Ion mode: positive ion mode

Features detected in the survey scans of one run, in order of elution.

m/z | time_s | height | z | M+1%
761.213 | 1012 | 7.8e0 | - | -
716.206 | 1012 | 6.1e0 | - | -
399.311 | 1012 | 1.9e1 | - | -
606.601 | 1013 | 3.0e1 | - | -
662.651 | 1013 | 1.8e1 | - | -
158.965 | 1013 | 1.0e1 | - | -
620.610 | 1014 | 2.5e1 | - | -
443.324 | 1014 | 2.4e1 | - | -
593.586 | 1014 | 1.7e1 | - | -
141.957 | 1014 | 2.3e1 | - | -
147.935 | 1014 | 9.0e0 | - | -
234.966 | 1014 | 8.1e0 | - | -
634.627 | 1015 | 3.3e1 | 1 | 51
182.191 | 1015 | 2.9e1 | - | -
608.619 | 1015 | 2.5e1 | - | -
707.478 | 1015 | 7.1e0 | - | -
593.456 | 1015 | 2.0e1 | - | -
581.584 | 1015 | 1.2e1 | - | -
429.321 | 1015 | 9.2e0 | - | -
519.454 | 1015 | 8.1e0 | - | -
185.124 | 1015 | 7.1e0 | - | -
632.617 | 1016 | 2.6e1 | - | -
607.594 | 1016 | 2.0e1 | - | -
646.625 | 1016 | 2.0e1 | - | -
534.493 | 1016 | 1.7e1 | - | -
642.610 | 1016 | 1.3e1 | - | -
564.546 | 1016 | 2.7e1 | - | -
526.531 | 1016 | 1.8e1 | - | -
391.285 | 1017 | 3.8e1 | - | -
102.090 | 1017 | 2.1e1 | - | -
149.024 | 1017 | 1.9e1 | - | -
487.359 | 1017 | 2.0e1 | - | -
509.470 | 1017 | 1.0e1 | - | -
444.339 | 1017 | 6.1e0 | - | -
606.577 | 1018 | 2.6e1 | - | -
631.582 | 1018 | 9.7e0 | - | -
182.185 | 1018 | 3.0e1 | - | -
508.482 | 1018 | 1.5e1 | - | -
670.635 | 1018 | 9.1e0 | - | -
282.275 | 1018 | 9.1e0 | - | -
